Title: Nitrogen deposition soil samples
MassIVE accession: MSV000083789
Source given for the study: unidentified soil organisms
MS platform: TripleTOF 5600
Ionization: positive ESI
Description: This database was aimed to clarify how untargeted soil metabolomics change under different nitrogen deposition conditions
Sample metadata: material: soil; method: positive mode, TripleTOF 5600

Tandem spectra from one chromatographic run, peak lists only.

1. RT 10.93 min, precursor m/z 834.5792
strong (>30%): 607.3857 663.4466
medium (5-30%): 172.1074 439.2004 495.2626 551.3065 551.3376 654.5891 762.5443 816.6364
weak (<5%): 172.1152 172.1380 241.2215 663.5081 686.4346

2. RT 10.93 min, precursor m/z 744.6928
strong (>30%): 80.0507 609.3887 665.4586 667.5923
medium (5-30%): 81.0541 355.2986 384.3265 385.1376 386.3372 401.3440 401.3673 403.3518 414.3691 439.1916 441.2165 495.2881 496.2617 497.2675 552.3347 553.3311 608.3887 664.4589 667.6157 685.6042 685.6266 686.4304 726.5709 744.6996

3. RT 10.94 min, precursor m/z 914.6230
strong (>30%): 663.4484
medium (5-30%): 207.1602 235.1502 252.1820 495.2651 551.3215 607.3829
weak (<5%): 680.4587

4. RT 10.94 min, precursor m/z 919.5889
strong (>30%): 257.1361
medium (5-30%): 239.1445 353.1322 551.3349 607.3823 608.3820 663.4285 663.4581 919.5923
weak (<5%): 607.4078 664.4580

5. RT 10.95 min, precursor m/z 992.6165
strong (>30%): 663.4503
medium (5-30%): 330.1693 551.3239 607.3829 680.4743

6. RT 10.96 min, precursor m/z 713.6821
strong (>30%): 414.3721 695.6435
medium (5-30%): 384.3252 401.3552 431.4040 713.6768
weak (<5%): 105.0713 355.2987

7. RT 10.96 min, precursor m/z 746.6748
strong (>30%): 384.3273 401.3528 665.5963 701.6168
medium (5-30%): 683.6009 746.6741
weak (<5%): 184.0742 355.3005 367.2997 666.6007

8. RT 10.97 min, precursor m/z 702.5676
strong (>30%): 385.3298 402.3564 666.6002 667.6107
medium (5-30%): 384.3269 386.3423 401.3530 403.3692 684.6120 685.6234
weak (<5%): 105.0705 355.3000 356.3051

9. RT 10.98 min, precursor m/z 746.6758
strong (>30%): 384.3248 665.5955 701.6191
medium (5-30%): 401.3518 549.4830 683.6112 723.5980 746.6756
weak (<5%): 285.2445 666.6042

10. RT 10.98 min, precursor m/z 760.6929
strong (>30%): 384.3263 401.3540 665.5966 701.6223
medium (5-30%): 355.2998 683.6076 701.5906 760.7036
weak (<5%): 184.0753

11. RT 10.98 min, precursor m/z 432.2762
strong (>30%): 60.0828 135.0822
medium (5-30%): 46.0687 107.0705 119.0887 133.0650

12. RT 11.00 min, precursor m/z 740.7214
strong (>30%): 381.3802 645.6258 681.6511
medium (5-30%): 364.3520 383.4005 647.6528 663.6273 663.6490 695.6926
weak (<5%): 100.1141 381.4090 647.6895 677.6577 683.4732 695.5566 705.6169

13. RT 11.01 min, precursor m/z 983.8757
strong (>30%): 665.5953 983.8729
medium (5-30%): 384.3268 401.3513 683.6071 965.8638
weak (<5%): 355.2972 947.8272 947.8535 966.8860

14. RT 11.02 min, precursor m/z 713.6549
strong (>30%): 414.3809 695.6437
medium (5-30%): 163.0786 384.3279 401.3568 412.3625 414.3603 431.3999 431.4246 435.3591 695.6757 713.6520
weak (<5%): 105.0687 300.2299 386.3452 431.3919 646.6295

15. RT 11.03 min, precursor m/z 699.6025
strong (>30%): 384.3300 401.3501 663.5617 663.5909 681.6123 681.6440 699.6012
medium (5-30%): 185.1312 201.1562 382.3060 399.3327 614.4696 639.4750 645.6171 681.5883

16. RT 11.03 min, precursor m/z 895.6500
strong (>30%): 195.0357 665.5746 701.6066 895.6417
medium (5-30%): 134.9797 401.3501 522.4621 665.6160 683.6146
weak (<5%): 116.9704

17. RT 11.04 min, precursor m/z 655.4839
strong (>30%): 655.4858
medium (5-30%): 637.5146 637.5674
weak (<5%): 83.0847 133.0609 147.0773 163.0672 308.2625 457.3077

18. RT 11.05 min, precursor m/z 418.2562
strong (>30%): 46.0683 101.0611 129.0539 201.1109 401.2162 418.2513
medium (5-30%): 83.0519 111.0424 183.1025 255.1505 255.1663 329.1506
weak (<5%): 55.0544 91.0527

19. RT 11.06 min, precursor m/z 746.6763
strong (>30%): 384.3261 401.3531 665.5967 701.6197 723.5977
medium (5-30%): 285.2435 339.2903 549.4885 683.6079

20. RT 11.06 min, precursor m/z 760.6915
strong (>30%): 384.3246 401.3481 665.5922 701.6168
medium (5-30%): 355.2977 683.5953
weak (<5%): 184.0717 666.5992 683.6447 702.6237

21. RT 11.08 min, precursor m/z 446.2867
strong (>30%): 74.0975 446.2836
weak (<5%): 46.0674

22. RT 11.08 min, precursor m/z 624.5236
strong (>30%): 163.1430 437.3614 607.4575
medium (5-30%): 81.0690 107.0822 407.3031 407.3345 409.3438 421.3398 423.3441 435.3593 589.4725 589.5582 606.5452 607.4681
weak (<5%): 147.1279

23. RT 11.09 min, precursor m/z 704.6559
strong (>30%): 385.3259 386.3316 387.3414 668.6066 669.6041 669.6331
medium (5-30%): 105.0704 304.2743 384.3240 388.3484 401.3577 402.3452 402.3686 403.3616 404.3481 404.3825 405.3657 563.4937 666.5993 670.6209 686.5262 686.6078 687.6128 687.6453 702.4372
weak (<5%): 357.2967 405.3777 668.6444

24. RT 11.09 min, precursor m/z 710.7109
strong (>30%): 647.6432 665.6529 704.6284
medium (5-30%): 364.3621 381.3859 383.3947 386.3336 423.3672 665.6937 674.6411 674.6659 692.5670 692.6797 704.6682
weak (<5%): 386.3419 395.1785 665.4522 692.6301

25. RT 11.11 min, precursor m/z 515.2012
strong (>30%): 515.1950
weak (<5%): 80.0523 89.0628 497.4830

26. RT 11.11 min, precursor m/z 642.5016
strong (>30%): 360.3349 563.4487 624.4691
medium (5-30%): 135.1102 308.2537 318.2688 356.2228 360.3040 374.2302 374.2403 398.2392 398.2512 544.4955 563.4778 624.4397
weak (<5%): 80.0496 80.0539 356.2443

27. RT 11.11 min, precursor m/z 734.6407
strong (>30%): 184.0728 299.2539 401.3542 537.5033 663.5840 681.5914 681.6219 699.5878 717.6235 734.6457
medium (5-30%): 105.0724 313.2598 327.2957 345.1552 352.2540 384.3311 386.3295 403.3590 417.3474 417.3562 537.4762 717.3107 717.5943 717.6447
weak (<5%): 382.3076

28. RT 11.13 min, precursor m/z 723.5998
strong (>30%): 723.5970
weak (<5%): 384.3248

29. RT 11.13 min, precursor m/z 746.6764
strong (>30%): 384.3254 401.3524 665.5961 701.6147 723.5975
medium (5-30%): 683.6022 746.6685
weak (<5%): 669.6199

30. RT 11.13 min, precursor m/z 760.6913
strong (>30%): 384.3243 665.5951 701.6145
medium (5-30%): 355.3006 401.3526 683.6062 760.6964
weak (<5%): 367.2990 563.5107

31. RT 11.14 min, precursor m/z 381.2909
strong (>30%): 94.0642 105.0755 213.0997 255.1507 297.1920 339.2361 381.2960
medium (5-30%): 136.1120
weak (<5%): 77.0389

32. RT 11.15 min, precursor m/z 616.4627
strong (>30%): 133.0878 598.5295
medium (5-30%): 80.0518 89.0586 177.1092 355.2801 599.4456

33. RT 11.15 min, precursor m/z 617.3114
strong (>30%): 617.3063
medium (5-30%): 89.0613 572.4594 600.4540
weak (<5%): 142.0862

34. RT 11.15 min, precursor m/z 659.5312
strong (>30%): 641.5882 642.5964 659.5327
medium (5-30%): 93.0679 106.0739 125.0393 359.3075 360.3041 376.3356 386.3393 386.3643 404.3668

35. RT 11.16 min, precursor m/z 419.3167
strong (>30%): 111.0444 149.0175 402.2108
medium (5-30%): 85.0992 112.0473
weak (<5%): 101.0599

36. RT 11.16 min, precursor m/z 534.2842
strong (>30%): 155.0693 173.0813 517.2215
medium (5-30%): 60.0833 101.0578 137.0579 217.1060 279.2402 517.2557 534.2835
weak (<5%): 69.0699

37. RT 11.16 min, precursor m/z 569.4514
strong (>30%): 551.5196 569.4507
medium (5-30%): 107.0523 253.2702 264.2640 265.2724 266.2829 278.2786 279.2836 296.3047 533.4964 533.5338
weak (<5%): 71.0899 282.2718 521.5041 551.4897

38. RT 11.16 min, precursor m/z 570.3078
strong (>30%): 299.2605 311.2588 535.4680 552.5344
medium (5-30%): 133.0630 135.1161 163.0771 181.0865 251.2361 266.2900 267.2922 284.3004 325.2673 343.1561 534.5344 570.3078
weak (<5%): 95.0869 107.0499 221.1108 325.1413

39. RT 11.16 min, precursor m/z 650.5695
strong (>30%): 435.3500 650.5699
medium (5-30%): 95.0872 259.2017 276.2307 277.2188 304.2634 334.2351 509.4929 591.5016 614.4761 614.5601 632.4976 632.5143 632.5676
weak (<5%): 57.0732 81.0727 83.0909 93.0699 201.1123 294.2411 413.1865 591.4804 632.5438

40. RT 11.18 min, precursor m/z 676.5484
strong (>30%): 136.0600 641.6003 659.4284
medium (5-30%): 71.0870 83.0857 105.0682 133.0782 386.3395 435.3317 435.3596 608.5126 676.5516

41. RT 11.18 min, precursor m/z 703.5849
strong (>30%): 385.3281 667.6053 668.6118 686.6231
medium (5-30%): 384.3296 386.3411 387.3452 401.3539 402.3544 403.3667 404.3694 685.6181
weak (<5%): 105.0702 640.5834 658.5814 666.6007

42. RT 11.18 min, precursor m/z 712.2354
strong (>30%): 649.6563 694.6282 703.6069 703.6376 712.2352
medium (5-30%): 46.0676 131.0800 278.2546 281.2158 384.3226 385.3196 385.3335 385.3491 386.3460 386.3701 387.3404 387.3654 523.4593 631.5961 645.6484 648.6246 667.5679 667.6299 668.6199 681.6199 681.6458 694.5825 695.5967

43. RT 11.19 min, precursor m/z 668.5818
strong (>30%): 650.5643
medium (5-30%): 385.3253 615.5725 632.5594 632.6292 650.6190 650.6729 651.5907
weak (<5%): 276.2413 386.3429 401.3589 589.5241

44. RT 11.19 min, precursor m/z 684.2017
strong (>30%): 341.0185 355.0701 429.0866 684.2019
medium (5-30%): 73.0482 147.0658 207.0320 221.0835 267.0005 281.0507 400.9862 666.6050
weak (<5%): 223.0644 295.1061 324.9881 359.0331 401.3541 475.0026 489.0649 648.6425

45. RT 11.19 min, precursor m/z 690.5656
strong (>30%): 690.5579
medium (5-30%): 324.9945 341.0200
weak (<5%): 73.0481 147.0637 191.0002 207.0327 221.0855 266.9817 266.9990 281.0534 355.0732 355.3000 400.9721 535.5014 575.4756 637.5644 673.5861

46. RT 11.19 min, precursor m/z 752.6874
strong (>30%): 717.6416 735.6502 752.6801
medium (5-30%): 70.0676 115.0862 185.1279 293.2814 380.3492 407.3604 407.3817 425.3631 425.3783 477.3944 495.4101 690.5541 690.6058 734.6595
weak (<5%): 442.3961

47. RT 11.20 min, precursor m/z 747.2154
strong (>30%): 666.5984 702.6155
medium (5-30%): 384.3260 385.3322 401.3559 402.3548 665.5792 665.6245 684.6075 701.6091
weak (<5%): 355.2951 356.3033 683.6284

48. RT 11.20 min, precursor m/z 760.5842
strong (>30%): 384.3249 401.3517 665.5898 701.6175
medium (5-30%): 184.0712 385.3309 683.6056
weak (<5%): 563.4973 683.6478

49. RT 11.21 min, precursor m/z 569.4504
strong (>30%): 569.4457
medium (5-30%): 264.2794 278.2759 279.2837 551.5088
weak (<5%): 181.0873 265.2746 282.2709 296.2874 505.5146 521.5015 533.5025 551.5435

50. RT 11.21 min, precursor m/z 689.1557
strong (>30%): 689.1645
medium (5-30%): 268.9976 282.0552 343.0148 344.0292 345.0130 346.0268 358.0747 387.3357 389.3397 431.0779 432.0916 433.0907 434.0968 671.5685
weak (<5%): 147.0702 164.0896 222.0845 223.0675 270.9928 281.0561 341.0117 342.0237 344.0114 356.0956 357.0672 395.3562 671.6152

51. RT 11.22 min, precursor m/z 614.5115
strong (>30%): 614.5026
medium (5-30%): 80.0502 227.1905 358.3099 596.5933
weak (<5%): 60.0858 97.1025 105.0687 107.0874 135.1154 341.3039 397.3907
